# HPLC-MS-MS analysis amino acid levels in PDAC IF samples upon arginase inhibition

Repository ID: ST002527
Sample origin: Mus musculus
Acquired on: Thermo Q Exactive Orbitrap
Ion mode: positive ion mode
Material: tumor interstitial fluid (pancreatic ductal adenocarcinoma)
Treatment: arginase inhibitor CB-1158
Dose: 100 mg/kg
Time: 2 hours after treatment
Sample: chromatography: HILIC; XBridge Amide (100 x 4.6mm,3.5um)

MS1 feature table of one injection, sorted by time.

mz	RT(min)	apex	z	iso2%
472.7985	6.17	9.2e4	2	-
317.2105	6.17	7.0e4	-	-
494.8107	6.17	5.9e4	-	-
216.1592	6.17	5.2e4	-	-
121.0504	6.17	5.1e4	-	-
209.1646	6.17	4.8e4	-	-
332.2426	6.20	4.1e5	1	-
150.0582	6.20	4.0e5	1	-
218.0334	6.20	1.8e5	-	-
420.1917	6.20	1.3e5	1	-
247.1074	6.20	7.7e4	-	-
240.0275	6.20	7.4e4	-	-
466.8059	6.20	7.4e4	-	-
248.1855	6.20	5.4e4	-	-
483.2620	6.20	5.0e4	-	-
219.1226	6.20	3.4e4	-	-
315.1335	6.22	2.6e5	1	-
188.0139	6.22	1.9e5	1	-
476.2279	6.22	1.4e5	-	-
208.1112	6.22	1.3e5	-	-
423.1534	6.22	9.6e4	-	-
429.3175	6.22	8.8e4	-	-
86.0599	6.22	8.0e4	-	-
111.0440	6.22	7.8e4	-	-
200.0418	6.22	5.9e4	-	-
145.0970	6.24	7.8e5	1	-
128.0705	6.24	7.5e5	1	-
95.0603	6.24	6.5e5	-	-
456.1316	6.24	2.3e5	1	-
316.2338	6.24	1.4e5	-	-
418.1753	6.24	1.4e5	1	-
141.1384	6.24	1.3e5	-	-
172.0400	6.24	1.1e5	-	-
410.3371	6.24	1.1e5	-	-
139.1228	6.24	8.9e4	-	-
185.1281	6.24	8.4e4	-	-
181.0201	6.24	8.0e4	-	-
393.2465	6.24	7.8e4	-	-
274.2011	6.24	7.6e4	-	-
409.2200	6.24	6.2e4	-	-
440.1576	6.24	5.4e4	-	-
180.1593	6.24	4.6e4	-	-
184.0885	6.24	4.5e4	-	-
323.0393	6.24	4.2e4	-	-
254.9606	6.24	3.7e4	-	-
245.0423	6.24	3.5e4	-	-
414.2142	6.24	3.5e4	-	-
254.9110	6.24	3.4e4	-	-
214.9626	6.24	3.3e4	-	-
140.1078	6.27	1.2e5	-	-
296.1366	6.27	7.5e4	-	-
80.9930	6.27	7.2e4	-	-
426.3207	6.29	5.4e5	1	-
225.0829	6.29	1.2e5	-	-
177.0182	6.29	5.2e4	-	-
330.2267	6.29	4.4e4	-	-
316.9962	6.29	4.2e4	-	-
230.9162	6.29	4.0e4	-	-
181.0150	6.29	3.7e4	-	-
159.0073	6.32	5.5e5	-	-
236.0219	6.32	3.0e5	-	-
81.9878	6.32	2.7e5	-	-
154.0973	6.32	2.3e5	-	-
380.2551	6.32	2.1e5	1	-
163.1327	6.32	2.0e5	-	-
478.1964	6.32	2.0e5	1	-
319.1633	6.32	1.9e5	-	-
217.0161	6.32	1.6e5	-	-
194.9954	6.32	1.3e5	-	-
180.1381	6.32	1.2e5	-	-
238.0188	6.32	1.0e5	-	-
262.1057	6.32	1.0e5	-	-
106.0456	6.32	8.9e4	-	-
288.1777	6.32	8.8e4	-	-
232.9399	6.32	8.4e4	-	-
244.2493	6.32	8.2e4	-	-
175.9896	6.32	8.0e4	-	-
186.0540	6.32	7.9e4	-	-
140.0817	6.32	7.4e4	-	-
170.0923	6.32	7.3e4	-	-
228.1016	6.32	6.9e4	-	-
382.2711	6.32	6.0e4	-	-
266.1513	6.32	5.4e4	-	-
201.0311	6.32	5.1e4	-	-
249.9220	6.32	4.8e4	-	-
384.3940	6.32	4.0e4	-	-
301.1041	6.32	3.7e4	-	-
142.1225	6.32	3.5e4	-	-
121.0396	6.34	9.0e5	-	-
111.5367	6.34	7.2e5	-	-
203.0623	6.34	6.7e5	1	13
223.2729	6.34	6.4e5	-	-
216.2260	6.34	5.6e5	-	-
171.1126	6.34	4.5e5	-	-
260.0664	6.34	4.4e5	-	-
379.1272	6.34	4.3e5	-	-
170.1286	6.34	3.8e5	1	-
130.5425	6.34	3.5e5	-	-
219.0287	6.34	3.3e5	-	-
218.0445	6.34	2.3e5	-	-
256.9844	6.34	2.3e5	-	-
139.0177	6.34	2.0e5	-	-
109.5316	6.34	1.8e5	-	-
154.2152	6.34	1.6e5	-	-
181.0389	6.34	1.4e5	-	-
396.1537	6.34	1.4e5	-	-
83.0215	6.34	1.3e5	-	-
121.0719	6.34	1.2e5	-	-
210.2667	6.34	1.2e5	-	-
132.0500	6.34	1.1e5	-	-
239.0501	6.34	1.1e5	-	-
244.0887	6.34	1.0e5	-	-
100.0287	6.34	9.7e4	-	-
100.5262	6.34	9.5e4	-	-
119.0345	6.34	8.6e4	-	-
222.2666	6.34	8.4e4	-	-
255.0277	6.34	7.5e4	-	-
217.1043	6.34	7.4e4	-	-
130.1419	6.34	6.8e4	-	-
417.0836	6.34	6.7e4	-	-
160.1805	6.34	6.6e4	-	-
110.0292	6.34	6.6e4	-	-
91.0231	6.34	6.4e4	-	-
233.0779	6.34	6.3e4	-	-
331.9878	6.34	6.3e4	3	-
279.0720	6.34	6.2e4	-	-
112.0383	6.34	6.2e4	-	-
213.0633	6.34	6.1e4	-	-
497.4785	6.34	5.4e4	2	-
140.0128	6.34	5.1e4	-	-
121.5413	6.34	5.0e4	-	-
222.0422	6.34	4.8e4	-	-
122.5470	6.34	4.6e4	-	-
62.0368	6.34	4.3e4	-	-
215.2119	6.34	4.2e4	-	-
196.9923	6.34	4.2e4	-	-
218.1175	6.34	4.1e4	-	-
251.9193	6.34	3.7e4	-	-
245.0532	6.34	3.5e4	-	-
143.0296	6.34	3.5e4	-	-
284.1851	6.34	3.4e4	-	-
156.1130	6.34	3.3e4	-	-
148.9610	6.36	2.8e5	-	-
150.1275	6.36	2.1e5	-	-
132.9871	6.36	1.2e5	-	-
204.0269	6.36	1.1e5	-	-
314.2796	6.36	1.1e5	-	-
190.1435	6.36	9.4e4	-	-
213.1232	6.36	8.0e4	-	-
98.9954	6.36	7.2e4	-	-
202.0671	6.36	7.2e4	-	-
240.0031	6.36	5.0e4	-	-
198.2089	6.36	4.3e4	-	-
73.0760	6.36	4.3e4	-	-
60.0576	6.36	3.9e4	-	-
272.1852	6.36	3.6e4	-	-
254.2227	6.36	3.6e4	-	-
75.0916	6.36	3.5e4	-	-
161.1072	6.36	3.4e4	-	-
78.0661	6.36	3.3e4	-	-
153.0659	6.36	3.3e4	-	-
164.9350	6.39	3.1e5	-	-
298.1410	6.39	2.1e5	-	-
195.1490	6.39	1.1e5	-	-
282.1671	6.39	1.0e5	-	-
180.1018	6.39	7.2e4	-	-
259.0709	6.39	5.8e4	-	-
218.0067	6.39	4.9e4	-	-
166.9331	6.39	4.6e4	-	-
97.9912	6.39	4.3e4	-	-
481.2036	6.39	3.9e4	-	-
156.1017	6.41	6.2e4	-	-
218.1748	6.44	5.3e5	1	-
127.1228	6.44	9.2e4	-	-
214.1547	6.44	8.4e4	-	-
192.2308	6.44	8.1e4	-	-
162.1275	6.44	7.6e4	-	-
192.1381	6.44	6.4e4	-	-
251.1023	6.44	5.5e4	-	-
437.1775	6.44	5.2e4	-	-
146.1540	6.44	4.4e4	-	-
286.1031	6.44	3.5e4	-	-
101.0709	6.46	5.1e5	-	-
184.1806	6.46	1.5e5	-	-
220.1366	6.46	1.1e5	-	-
341.1558	6.46	6.0e4	-	-
181.0357	6.46	5.9e4	-	-
265.9735	6.46	5.6e4	-	-
186.8280	6.46	5.3e4	-	-
302.1704	6.46	4.8e4	-	-
393.1513	6.46	4.6e4	-	-
249.9997	6.46	4.5e4	-	-
199.0010	6.48	7.4e5	-	-
200.9964	6.48	2.8e5	-	-
320.1809	6.48	1.4e5	-	-
202.1223	6.48	6.7e4	-	-
138.0912	6.48	6.5e4	-	-
452.3585	6.48	6.3e4	-	-
157.0971	6.48	6.3e4	-	-
126.1276	6.48	5.4e4	-	-
